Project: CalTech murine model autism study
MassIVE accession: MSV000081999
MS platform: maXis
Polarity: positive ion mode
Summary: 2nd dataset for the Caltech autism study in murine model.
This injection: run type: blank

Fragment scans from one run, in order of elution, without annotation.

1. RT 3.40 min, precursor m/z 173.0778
ms2:
  173.079: 100
  131.928: 15
  149.939: 8
  113.944: 8
  149.969: 7
  116.070: 7
  97.008: 6
  167.951: 6
  154.075: 6
  150.012: 5
  167.972: 5
  126.972: 5
  146.101: 5
  85.059: 4
  125.961: 4
  148.945: 4
  111.939: 4
  157.152: 4
  170.105: 4
  168.950: 3

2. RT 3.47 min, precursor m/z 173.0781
ms2:
  173.078: 100
  131.929: 22
  150.014: 12
  149.938: 10
  162.073: 9
  111.113: 7
  137.964: 7
  167.971: 7
  155.973: 6
  132.102: 6
  157.161: 6
  92.056: 6
  132.955: 5
  148.006: 5
  132.893: 5
  167.948: 5
  90.946: 3

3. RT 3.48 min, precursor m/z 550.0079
ms2:
  526.988: 100
  115.960: 29
  531.498: 23
  527.563: 20
  527.488: 18
  303.024: 17
  520.019: 15
  365.439: 13
  465.135: 13
  529.006: 13
  221.075: 13
  485.922: 12
  372.897: 11
  309.194: 11
  316.978: 10
  235.863: 10
  525.976: 10
  537.474: 10
  80.940: 10
  209.950: 10
  505.155: 10
  160.078: 9

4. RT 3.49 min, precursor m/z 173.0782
ms2:
  173.078: 100
  131.926: 12
  149.942: 9
  141.060: 7
  132.958: 6
  150.971: 5
  170.053: 5
  83.953: 5
  121.070: 5
  153.966: 5
  155.004: 4
  138.025: 4

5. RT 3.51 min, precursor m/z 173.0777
ms2:
  173.078: 100
  149.939: 21
  150.013: 8
  131.925: 8
  162.035: 7
  155.974: 6
  150.062: 6
  97.063: 5
  151.940: 5
  88.013: 5
  133.972: 5
  157.065: 4
  131.090: 3
  155.067: 3

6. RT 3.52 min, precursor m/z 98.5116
ms2:
  87.003: 100
  96.012: 61
  97.009: 40

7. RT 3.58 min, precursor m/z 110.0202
ms2:
  87.004: 100
  96.011: 41
  88.997: 16
  90.002: 16
  99.946: 16
  98.019: 11
  95.057: 7

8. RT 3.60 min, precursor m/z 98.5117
ms2:
  96.010: 100
  87.005: 43
  86.005: 39
  88.951: 38

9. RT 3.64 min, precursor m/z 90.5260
ms2:
  88.022: 100
  87.005: 56
  79.017: 22
  90.528: 11

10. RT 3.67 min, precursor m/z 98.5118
ms2:
  87.004: 100
  96.007: 35
  96.990: 6

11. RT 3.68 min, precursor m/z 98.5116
ms2:
  96.009: 100
  87.008: 68
  86.005: 20

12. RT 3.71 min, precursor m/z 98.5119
ms2:
  87.002: 100
  90.939: 38
  96.007: 33
  95.007: 18

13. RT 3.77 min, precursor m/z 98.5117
ms2:
  96.008: 100
  77.997: 77
  87.004: 41
  97.007: 31

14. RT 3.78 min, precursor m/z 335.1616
ms2:
  335.162: 100
  333.156: 11
  285.895: 10
  179.011: 10
  300.041: 9
  265.881: 8
  154.072: 8
  247.001: 8
  99.023: 7
  197.107: 7
  295.194: 7
  211.098: 7
  176.989: 7
  258.903: 7
  297.241: 7
  311.271: 7
  333.208: 7
  205.076: 6
  220.959: 5
  279.221: 4

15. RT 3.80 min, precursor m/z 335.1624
ms2:
  335.159: 100
  179.109: 14
  230.042: 13
  252.034: 12
  275.140: 11
  239.028: 11
  209.840: 10
  149.061: 10
  313.938: 10
  294.965: 9
  224.053: 9
  330.878: 9
  331.211: 9
  139.116: 8
  190.121: 8
  310.995: 8
  319.192: 8
  185.083: 7
  229.198: 7
  273.267: 7
  230.150: 6
  233.912: 6

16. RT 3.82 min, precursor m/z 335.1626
ms2:
  335.160: 100
  80.948: 10
  315.090: 10
  117.073: 8
  107.008: 7
  201.093: 6
  331.173: 6
  151.091: 5
  172.108: 5
  248.153: 5
  271.110: 5
  287.848: 5
  314.162: 5
  252.084: 5
  333.202: 5
  220.046: 4
  311.125: 4
  250.925: 4
  321.138: 4
  319.286: 3
  198.894: 3
  332.742: 3

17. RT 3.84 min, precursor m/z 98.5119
ms2:
  96.009: 100
  87.005: 73
  86.008: 38
  88.022: 30

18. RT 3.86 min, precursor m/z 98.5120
ms2:
  87.004: 100
  96.009: 73
  90.949: 23
  86.006: 19
  77.995: 18
  95.009: 18

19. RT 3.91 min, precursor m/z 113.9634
ms2:
  113.963: 100
  90.946: 19
  99.014: 18
  108.013: 16
  100.944: 16
  104.013: 13
  101.954: 5

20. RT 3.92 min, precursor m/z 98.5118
ms2:
  87.005: 100
  96.011: 99
  88.006: 38
  95.011: 38
  77.995: 35

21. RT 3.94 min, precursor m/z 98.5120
ms2:
  87.003: 100
  96.008: 57
  89.995: 26
  97.009: 13
  77.999: 12
  89.001: 8

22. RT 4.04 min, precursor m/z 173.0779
ms2:
  173.078: 100
  149.940: 27
  131.932: 13
  125.076: 6
  132.933: 6
  87.042: 4
  97.991: 4
  133.928: 4
  114.945: 4
  119.086: 4
  127.983: 4
  132.894: 3
  130.935: 3

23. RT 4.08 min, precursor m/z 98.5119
ms2:
  87.004: 100
  80.984: 29
  78.003: 26
  88.022: 21

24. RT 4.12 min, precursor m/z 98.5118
ms2:
  96.008: 100
  87.004: 92
  97.009: 25
  95.029: 20
  95.011: 18

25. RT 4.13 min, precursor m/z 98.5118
ms2:
  96.008: 100
  87.005: 92
  86.987: 38
  88.005: 33
  97.007: 31

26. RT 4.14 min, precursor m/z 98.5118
ms2:
  87.006: 100
  78.000: 82
  95.997: 41
  95.011: 39
  96.012: 39

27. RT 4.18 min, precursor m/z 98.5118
ms2:
  87.003: 100
  78.000: 30
  96.009: 23

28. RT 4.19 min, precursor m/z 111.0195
ms2:
  87.004: 100
  96.010: 56
  99.012: 56
  77.999: 24
  109.018: 15
  97.010: 10
  88.022: 8
  88.082: 8
  93.002: 7
  87.041: 6

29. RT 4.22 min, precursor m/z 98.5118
ms2:
  87.002: 100
  97.000: 43
  88.005: 40
  86.122: 19

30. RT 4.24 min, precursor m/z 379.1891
ms2:
  379.185: 100
  285.014: 10
  314.859: 9
  377.190: 9
  211.212: 8
  318.213: 7
  194.985: 7
  317.086: 6
  280.840: 6
  321.237: 6
  333.898: 6
  322.030: 5
  376.953: 5
  315.937: 5
  377.141: 4

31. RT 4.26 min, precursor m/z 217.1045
ms2:
  217.105: 100
  194.108: 10
  134.932: 7
  197.001: 7
  154.042: 7
  155.975: 7
  192.957: 6
  91.057: 6
  185.106: 6
  153.942: 6
  189.117: 5
  192.114: 5
  169.952: 5
  177.006: 5
  171.031: 4
  175.950: 4
  153.008: 4
  132.924: 3
  175.933: 3
  116.987: 3

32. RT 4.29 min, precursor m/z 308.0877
ms2:
  285.072: 100
  303.079: 54
  286.076: 25
  267.068: 19
  269.963: 17
  308.087: 17
  271.173: 16
  128.063: 15
  306.249: 15
  131.082: 15
  303.121: 14
  151.093: 14
  273.219: 12
  224.109: 12
  204.115: 11
  171.135: 11
  130.892: 11
  157.010: 11
  288.049: 11
  140.040: 10
  180.003: 10
  300.032: 10

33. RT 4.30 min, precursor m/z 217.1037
ms2:
  217.105: 100
  151.939: 14
  133.928: 7
  204.081: 7
  160.994: 6
  207.117: 6
  135.925: 5
  142.979: 5
  126.055: 4
  132.101: 4
  156.974: 4
  158.011: 3
  176.979: 3

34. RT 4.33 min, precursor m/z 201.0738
ms2:
  201.074: 100
  195.020: 34
  176.025: 34
  140.002: 28
  159.010: 24
  177.983: 24
  178.113: 20
  159.947: 19
  117.958: 18
  155.973: 16
  178.965: 15
  133.989: 15
  184.122: 13
  112.022: 13
  135.002: 13
  160.059: 12
  158.970: 11
  182.011: 11
  120.079: 10
  176.995: 10
  177.101: 10
  186.072: 10

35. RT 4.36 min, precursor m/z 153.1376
ms2:
  153.139: 100
  131.971: 12
  133.928: 11

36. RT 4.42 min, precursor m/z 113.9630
ms2:
  113.962: 100
  99.004: 11
  100.939: 10
  111.011: 9
  83.062: 7

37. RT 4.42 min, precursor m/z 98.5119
ms2:
  87.003: 100
  96.008: 70
  88.004: 31
  78.000: 26
  90.008: 16
  86.002: 15
  96.119: 8

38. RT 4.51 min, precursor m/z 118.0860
ms2:
  118.086: 100
  75.934: 7

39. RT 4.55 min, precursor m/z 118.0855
ms2:
  118.086: 100
  94.943: 7

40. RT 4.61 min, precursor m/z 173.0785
ms2:
  173.077: 100
  149.941: 19
  131.926: 8
  84.941: 7
  153.985: 6
  150.970: 5
  166.953: 5
  157.082: 5
  130.964: 5
  155.978: 5
  150.951: 4
  113.940: 4
  156.032: 4
  163.028: 4
  113.052: 4
  151.940: 2

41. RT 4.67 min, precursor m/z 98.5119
ms2:
  96.010: 100
  87.003: 60
  78.000: 32
  86.004: 32
  95.009: 27
  77.973: 17

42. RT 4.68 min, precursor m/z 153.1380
ms2:
  153.137: 100
  143.953: 17
  127.038: 14
  128.988: 13
  111.082: 11
  101.953: 10
  125.958: 10

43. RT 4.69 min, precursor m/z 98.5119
ms2:
  87.004: 100
  96.010: 33
  77.997: 18

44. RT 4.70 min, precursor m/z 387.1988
ms2:
  387.195: 100
  327.183: 23
  115.962: 13
  347.905: 13
  359.979: 13
  363.035: 12
  125.034: 12
  335.194: 12
  255.100: 11
  385.214: 11
  382.084: 11
  175.025: 10
  360.966: 10
  132.986: 10
  250.103: 10
  186.153: 9
  299.999: 9
  328.860: 9
  116.000: 8
  229.004: 8
  310.199: 8
  358.950: 8

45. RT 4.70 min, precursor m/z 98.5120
ms2:
  87.003: 100

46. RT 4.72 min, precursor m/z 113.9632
ms2:
  113.964: 100
  83.060: 12
  90.946: 10
  111.995: 9

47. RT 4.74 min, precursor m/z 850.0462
ms2:
  808.000: 100
  809.003: 35
  850.046: 34
  136.077: 11
  817.453: 8
  258.305: 8
  528.901: 8
  159.092: 8
  524.972: 8
  221.945: 7
  371.918: 7
  242.140: 7
  120.082: 7
  447.911: 7
  786.131: 7
  831.492: 7
  187.946: 6
  509.098: 6
  245.930: 6
  492.063: 6
  198.172: 6
  252.108: 6

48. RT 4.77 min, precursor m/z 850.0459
ms2:
  808.001: 100
  850.039: 43
  564.965: 10
  544.983: 9
  183.114: 8
  832.217: 7
  471.952: 7
  675.975: 7
  714.702: 6
  709.354: 6
  776.030: 6
  186.119: 6
  595.010: 6
  171.064: 5
  236.961: 5
  544.685: 5
  568.271: 5
  756.018: 5
  487.799: 5
  782.698: 5
  477.967: 5
  563.960: 5

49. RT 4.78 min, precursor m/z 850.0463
ms2:
  808.004: 100
  850.048: 64
  808.999: 27
  675.986: 20
  471.962: 19
  501.907: 16
  507.773: 12
  656.004: 12
  155.117: 11
  566.230: 11
  812.974: 11
  342.910: 10
  228.931: 10
  175.986: 9
  213.978: 9
  216.949: 9
  233.174: 9
  498.872: 9
  549.072: 9
  731.360: 9
  657.980: 9
  665.323: 9

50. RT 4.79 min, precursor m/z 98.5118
ms2:
  96.007: 100
  97.008: 62
  90.000: 60
  95.028: 52

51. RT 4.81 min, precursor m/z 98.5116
ms2:
  87.004: 100
  96.009: 56
  88.024: 39

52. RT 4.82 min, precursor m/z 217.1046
ms2:
  217.106: 100
  159.010: 10
  183.974: 8
  173.978: 7
  193.921: 5
  124.109: 5
  132.972: 5
  182.105: 4
  153.939: 4
  174.948: 4
  211.143: 4
  151.941: 4
  199.062: 4
  181.023: 3
  175.901: 3
  147.084: 3
  170.981: 3
  198.031: 3
  134.884: 2

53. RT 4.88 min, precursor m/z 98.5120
ms2:
  96.010: 100
  87.004: 89
  78.000: 65

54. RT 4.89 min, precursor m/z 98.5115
ms2:
  86.006: 100
  96.013: 82
  95.980: 42
  77.999: 37

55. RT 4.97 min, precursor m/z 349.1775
ms2:
  349.175: 100
  323.103: 14
  327.367: 14
  305.091: 12
  244.896: 11
  301.101: 11
  162.922: 11
  189.999: 10
  140.143: 10
  258.037: 10
  190.888: 10
  92.965: 9
  237.106: 9
  265.066: 9
  326.944: 9
  311.997: 8
  297.107: 8
  302.910: 8
  343.072: 8
  134.995: 7
  175.044: 7
  314.095: 7

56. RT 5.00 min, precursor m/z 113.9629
ms2:
  113.962: 100
  100.005: 23
  90.019: 17
  108.009: 13
  90.942: 13
  81.015: 11
  108.961: 9
  74.942: 7

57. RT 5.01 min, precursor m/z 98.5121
ms2:
  96.010: 100
  87.004: 51
  97.007: 25
  88.005: 9

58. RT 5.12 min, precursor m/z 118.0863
ms2:
  118.086: 100
  117.062: 9
  118.039: 9
  117.956: 8
  117.104: 7

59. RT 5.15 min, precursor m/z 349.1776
ms2:
  349.176: 100
  121.000: 12
  213.862: 10
  306.148: 10
  94.885: 9
  324.959: 8
  99.970: 8
  293.132: 8
  322.915: 8
  159.997: 8
  297.086: 7
  239.088: 7
  269.100: 7
  304.949: 7
  305.138: 7
  347.012: 7
  296.890: 6
  297.247: 6
  164.869: 6
  331.917: 6
  224.065: 6
  325.051: 6

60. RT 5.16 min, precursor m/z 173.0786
ms2:
  173.078: 100
  131.933: 16
  149.941: 10
  129.115: 8
  125.964: 7
  129.997: 6
  127.977: 5
  131.972: 5
  132.959: 5
  147.115: 5
  132.929: 5
  90.901: 5
  130.930: 5
  150.899: 5
  122.021: 4
  132.892: 4
  167.952: 4

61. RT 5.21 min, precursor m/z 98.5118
ms2:
  87.003: 100
  96.008: 88
  86.989: 20

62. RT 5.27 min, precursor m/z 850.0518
ms2:
  807.998: 100
  850.047: 42
  808.998: 27
  204.143: 11
  634.806: 11
  230.933: 10
  507.495: 10
  559.003: 9
  766.880: 9
  809.238: 8
  568.733: 8
  646.343: 8
  747.543: 8
  833.797: 8
  268.126: 7
  221.955: 7
  543.964: 7
  728.778: 7
  807.921: 7
  241.948: 6
  315.137: 6
  749.417: 6

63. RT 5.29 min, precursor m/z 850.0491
ms2:
  807.998: 100
  850.048: 53
  809.012: 22
  570.168: 13
  564.958: 13
  506.376: 11
  578.266: 10
  673.377: 10
  136.077: 9
  490.797: 9
  245.934: 8
  694.975: 8
  336.762: 8
  451.966: 8
  542.985: 7
  620.789: 7
  808.096: 7
  299.932: 7
  311.211: 7
  629.179: 7
  793.153: 7
  829.386: 7
